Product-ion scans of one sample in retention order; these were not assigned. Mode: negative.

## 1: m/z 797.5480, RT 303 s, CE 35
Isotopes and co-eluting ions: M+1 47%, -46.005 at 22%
255.3097[718]
277.2211[996]
491.1751[201]
513.2427[195]
651.1088[286]
651.8079[55]
691.2932[57]
707.2141[116]
722.5245[70]
723.5173[183]
724.4648[45]
735.6812[49]
748.7613[46]
750.4083[108]
751.1590[999]
752.2180[124]
753.5112[370]
759.9995[53]
774.2695[122]
774.9700[82]
778.8305[63]
779.5780[96]

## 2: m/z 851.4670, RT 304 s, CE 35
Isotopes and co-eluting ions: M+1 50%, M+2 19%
545.2928[79]
567.3144[144]
804.8691[99]
805.4933[999]
806.7495[58]
807.4573[100]
815.5589[36]
833.4295[33]
834.4796[30]

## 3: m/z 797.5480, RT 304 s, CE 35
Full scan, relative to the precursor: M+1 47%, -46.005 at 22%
536.3181[171]
638.0595[134]
652.3504[120]
700.2250[108]
708.5396[221]
725.0575[999]
729.5049[658]
752.8729[443]
761.1868[146]
768.0153[285]
780.2124[190]
784.5479[354]

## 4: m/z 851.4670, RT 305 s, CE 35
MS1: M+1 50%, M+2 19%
699.8973[999]
732.9788[939]
762.6177[314]
763.8859[341]
780.1032[450]
806.3524[723]
807.6721[556]
833.9706[287]

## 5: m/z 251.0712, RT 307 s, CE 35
114.9719[50]
153.0458[48]
204.7844[69]
206.9904[672]
210.9606[82]
221.1415[72]
223.0123[304]
232.8335[999]
236.1037[120]

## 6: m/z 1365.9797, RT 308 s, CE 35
973.7991[79]
1006.3558[49]
1171.7190[48]
1205.8047[999]
1276.2358[49]
1344.9055[112]

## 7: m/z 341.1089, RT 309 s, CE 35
100.9449[43]
131.0451[93]
143.0403[109]
164.1984[56]
179.0343[999]
199.0370[47]
248.8646[35]
250.8202[103]
280.0697[30]
295.0376[224]
296.7325[639]
297.9651[245]
310.9528[64]
311.7925[59]
312.9219[152]
319.0155[122]
322.9641[84]

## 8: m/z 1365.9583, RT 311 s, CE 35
1106.1595[167]
1205.9138[999]
1310.5264[251]

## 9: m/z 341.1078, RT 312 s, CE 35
112.9346[61]
119.1128[89]
160.9695[125]
164.2145[145]
179.0538[999]
190.7881[51]
239.1826[33]
250.8298[99]
253.9843[60]
258.9559[74]
268.2422[65]
281.0587[148]
295.0485[401]
296.8887[482]
297.9738[99]
310.1360[111]
322.8327[306]
326.1226[52]

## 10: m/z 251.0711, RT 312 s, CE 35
171.0173[52]
175.1143[30]
191.8808[58]
205.0698[204]
206.9841[398]
222.9691[103]
232.8567[999]

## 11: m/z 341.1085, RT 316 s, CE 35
119.1144[59]
124.9929[31]
160.9373[165]
164.0457[49]
179.0731[784]
199.9613[35]
221.0604[65]
278.8477[30]
283.0501[35]
295.0449[636]
295.7903[32]
296.8820[999]
297.7346[69]
322.8805[360]
323.9421[58]

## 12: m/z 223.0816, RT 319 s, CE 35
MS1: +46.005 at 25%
162.9962[999]
178.9232[62]
205.0615[51]

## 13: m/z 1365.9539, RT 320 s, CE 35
1205.9387[999]

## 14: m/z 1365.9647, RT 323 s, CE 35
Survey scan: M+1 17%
1105.7123[278]
1205.7422[999]
1300.3385[67]
1344.4055[368]

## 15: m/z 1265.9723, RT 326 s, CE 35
1006.0608[118]
1106.0248[999]
1244.2035[55]

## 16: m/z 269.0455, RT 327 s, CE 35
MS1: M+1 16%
149.0128[139]
150.0514[62]
151.9914[83]
181.0856[31]
182.1765[58]
184.1616[84]
184.9053[49]
198.0273[80]
201.1788[78]
202.0086[225]
209.2503[58]
210.2361[61]
225.0682[999]
226.0779[475]
226.9280[149]
254.0637[103]

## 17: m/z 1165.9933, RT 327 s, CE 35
665.1150[33]
874.2527[32]
906.1396[58]
1005.9595[999]
1143.3503[71]

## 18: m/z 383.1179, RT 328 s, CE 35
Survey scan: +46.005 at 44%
141.0468[33]
164.1796[36]
178.9464[124]
292.8287[79]
293.9003[47]
323.1220[331]
337.1611[127]
338.9956[80]
341.1874[999]

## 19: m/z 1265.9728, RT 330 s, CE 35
906.3143[100]
1005.8448[83]
1105.9745[999]
1246.2988[206]

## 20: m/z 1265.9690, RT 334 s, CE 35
1105.9309[999]
1242.1190[71]

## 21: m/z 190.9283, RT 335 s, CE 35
85.0398[45]
127.0322[38]
146.9540[999]
173.1182[83]

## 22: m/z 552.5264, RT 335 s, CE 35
407.0198[555]
449.7153[181]
478.9289[752]
506.2206[293]
506.8736[508]
508.0304[999]
520.4218[290]
533.8887[615]

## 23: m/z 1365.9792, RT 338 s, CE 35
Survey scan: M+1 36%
1005.8988[58]
1105.8739[106]
1205.9509[999]

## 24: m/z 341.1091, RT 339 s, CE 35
112.8577[147]
118.9920[147]
130.8315[43]
161.0026[156]
164.0186[70]
179.0234[478]
184.0620[34]
263.2479[43]
279.3281[50]
281.0910[71]
294.9566[999]
296.8406[758]
297.9724[85]
313.0196[167]
322.8998[499]
323.8989[32]

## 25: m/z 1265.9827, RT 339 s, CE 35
1005.7345[44]
1050.8435[130]
1106.0370[999]

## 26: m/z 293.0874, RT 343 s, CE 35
85.0316[48]
101.0648[48]
130.9044[122]
159.1183[82]
161.1235[660]
163.1272[175]
173.0776[123]
196.9301[51]
221.2384[135]
233.1183[247]
246.9221[237]
249.1010[260]
250.1306[109]
251.1921[98]
262.9784[361]
275.0235[999]
288.9710[92]

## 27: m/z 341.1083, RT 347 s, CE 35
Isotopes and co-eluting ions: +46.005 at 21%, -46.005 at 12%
118.8798[66]
143.0887[49]
161.0288[128]
178.9631[999]
212.1990[33]
250.8346[123]
251.9434[43]
252.7683[38]
278.8967[103]
283.8233[46]
294.9705[978]
296.8413[989]
297.8092[253]
299.3145[43]
312.9875[46]
313.8953[64]
322.9171[284]

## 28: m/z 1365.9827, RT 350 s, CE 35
1105.9576[378]
1205.8251[999]

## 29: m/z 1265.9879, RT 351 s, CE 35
1005.9844[177]
1105.8125[999]
1106.6102[53]
1219.2242[86]
1256.7490[50]

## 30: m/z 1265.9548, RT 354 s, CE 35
1105.9326[999]
1244.1587[108]

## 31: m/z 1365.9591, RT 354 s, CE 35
1204.5662[112]
1205.8873[999]
1342.7386[267]

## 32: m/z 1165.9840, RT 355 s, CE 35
905.8936[128]
1005.8364[999]

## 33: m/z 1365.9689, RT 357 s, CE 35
1105.8298[653]
1205.7090[999]

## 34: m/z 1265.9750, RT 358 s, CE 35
1105.8882[999]

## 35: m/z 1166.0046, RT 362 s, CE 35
665.2073[55]
905.9858[131]
1005.9927[999]
1081.6183[61]
1096.8575[55]
1124.2563[46]
1145.8545[40]

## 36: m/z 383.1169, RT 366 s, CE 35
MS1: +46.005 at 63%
143.0332[35]
159.0749[51]
179.0892[95]
287.2463[52]
307.0404[52]
323.1795[365]
326.9866[36]
336.0862[44]
337.0366[268]
339.0076[99]
341.1653[999]
355.0211[65]
365.0477[226]

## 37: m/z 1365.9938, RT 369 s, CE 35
1005.8696[40]
1105.9210[300]
1205.9417[999]
1331.0443[60]
1346.1096[113]

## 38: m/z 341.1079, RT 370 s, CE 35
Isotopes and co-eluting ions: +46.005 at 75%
113.0235[100]
130.9066[136]
142.9772[90]
161.1004[120]
163.9228[60]
179.0681[999]
197.1310[35]
250.8789[39]
255.0831[33]
280.0582[50]
294.9679[505]
296.8544[748]
297.9157[60]
317.8247[63]
322.9728[215]
326.3773[39]

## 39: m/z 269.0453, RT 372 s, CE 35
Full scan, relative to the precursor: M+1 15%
149.0524[166]
150.8508[191]
180.9393[42]
183.1603[82]
197.2293[74]
201.1347[358]
208.8525[40]
222.9590[955]
225.1779[999]
226.0661[66]
227.1022[193]
241.0131[76]
250.9140[259]

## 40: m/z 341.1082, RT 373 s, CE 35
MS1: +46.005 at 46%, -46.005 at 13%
113.1244[67]
118.9930[49]
142.8911[88]
165.0828[32]
179.1013[999]
182.9906[60]
250.9977[36]
270.1664[39]
273.1163[43]
281.2260[53]
295.0489[854]
295.8216[59]
296.9025[771]
298.0537[151]
298.7751[46]
312.9419[33]
322.9864[317]
326.0628[117]

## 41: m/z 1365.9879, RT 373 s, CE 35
1205.8154[999]

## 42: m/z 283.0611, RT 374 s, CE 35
237.0693[103]
238.9283[80]
265.1130[107]
268.1580[999]

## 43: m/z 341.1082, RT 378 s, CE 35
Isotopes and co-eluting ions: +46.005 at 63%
112.9081[139]
125.1257[109]
143.0788[77]
149.0207[41]
160.9739[96]
163.9911[57]
177.1780[33]
179.0265[999]
182.8856[35]
213.1624[51]
226.9925[40]
262.0361[32]
294.8004[420]
296.8652[699]
297.9066[154]
299.3642[81]
312.8835[155]
313.9029[32]
323.0649[282]

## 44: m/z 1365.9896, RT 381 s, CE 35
1005.7885[400]
1106.2181[71]
1205.5060[999]
1206.1984[614]

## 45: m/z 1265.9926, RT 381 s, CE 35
643.7407[51]
1005.8977[228]
1106.0186[999]
1165.5688[61]
1183.0911[88]
1226.6984[41]

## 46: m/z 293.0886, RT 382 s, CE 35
96.9656[458]
115.1227[202]
131.0686[141]
160.9766[142]
175.1770[595]
203.0665[278]
221.1546[999]
232.9606[499]
236.0600[617]
246.9714[153]
247.8419[166]
249.0116[336]
251.9359[259]
262.9295[394]
265.1313[321]
271.0093[181]
275.0164[410]
276.8133[300]

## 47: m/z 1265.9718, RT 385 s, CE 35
1005.8407[125]
1106.0547[999]
1203.1759[42]

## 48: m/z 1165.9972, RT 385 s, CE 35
905.9966[190]
1006.0072[999]

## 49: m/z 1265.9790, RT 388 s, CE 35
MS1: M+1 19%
824.1582[67]
1006.3444[62]
1105.8148[999]
1106.4487[78]

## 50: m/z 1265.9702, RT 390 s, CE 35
838.0477[35]
1005.7780[271]
1105.9585[999]

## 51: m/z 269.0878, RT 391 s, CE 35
117.1046[31]
148.9895[155]
150.9309[190]
158.8897[63]
180.9334[38]
182.1988[37]
183.0928[83]
197.0736[46]
201.1623[293]
207.1423[60]
208.9437[33]
213.1996[40]
223.1199[544]
225.1057[999]
241.1588[63]
250.9592[220]

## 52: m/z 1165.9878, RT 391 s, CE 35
604.1277[123]
823.4255[54]
905.9750[209]
1005.9031[999]
1006.5293[83]

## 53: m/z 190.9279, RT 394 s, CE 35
84.9892[96]
93.0882[56]
111.1292[50]
127.0218[86]
146.9081[999]
173.0803[123]

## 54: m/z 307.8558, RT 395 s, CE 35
162.9074[238]
263.8378[999]
290.0065[86]

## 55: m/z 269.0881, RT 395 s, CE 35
148.9791[355]
150.9841[69]
181.0543[37]
183.2037[42]
197.1486[91]
201.0795[200]
222.9754[504]
225.0338[999]
226.0876[134]
227.0830[220]
228.0457[45]
250.9233[276]

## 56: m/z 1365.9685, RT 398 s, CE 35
1205.9121[999]

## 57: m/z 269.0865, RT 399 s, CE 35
107.0496[31]
117.0225[31]
149.0016[312]
151.0970[219]
181.1777[72]
183.0723[220]
197.2212[39]
198.0531[37]
201.0027[232]
223.0579[735]
224.0844[55]
225.0594[999]
226.1310[81]
227.2079[102]
242.0605[45]
250.9931[339]

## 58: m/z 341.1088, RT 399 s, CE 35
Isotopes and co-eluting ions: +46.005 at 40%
119.1393[41]
143.0172[80]
179.0318[975]
196.0506[40]
206.8200[65]
279.3104[45]
281.7133[61]
283.0005[85]
284.0977[90]
295.0641[999]
296.3067[154]
296.9445[616]
297.9447[152]
305.3286[57]
311.7525[61]
312.8109[36]
313.8727[53]
322.9955[475]
323.7927[37]

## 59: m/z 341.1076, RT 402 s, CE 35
100.9630[32]
112.9545[149]
118.9750[164]
148.9492[38]
155.1856[130]
160.9914[82]
164.2019[52]
179.0569[999]
183.0874[44]
184.0857[33]
206.7905[44]
220.9752[130]
253.7626[50]
269.1763[32]
294.9956[776]
296.9206[770]
297.7986[104]
299.3459[76]
313.3168[56]
322.9788[417]

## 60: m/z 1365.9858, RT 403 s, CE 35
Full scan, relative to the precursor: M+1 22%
1005.8917[274]
1106.3792[195]
1129.6628[175]
1205.6904[999]
1206.3110[394]

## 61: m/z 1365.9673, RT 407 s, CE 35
1105.8594[220]
1205.9081[999]

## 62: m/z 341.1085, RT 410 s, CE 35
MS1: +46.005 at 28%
112.9509[39]
160.9971[309]
163.9865[81]
179.0428[999]
279.1141[117]
281.1349[160]
284.1019[36]
295.0880[548]
296.6941[508]
301.7522[117]
312.9964[276]
322.9161[233]
339.1265[143]

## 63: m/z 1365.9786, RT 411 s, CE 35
1006.1378[121]
1105.4786[69]
1205.9575[999]

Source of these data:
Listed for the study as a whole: Petroselinum crispum, blank sample
Instrument: LTQ-FT (Thermo Fisher Scientific)
This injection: organism: Petroselinum crispum; cultivar: Paramount; tissue: shoot
Study: LC-MS analysis of parsley
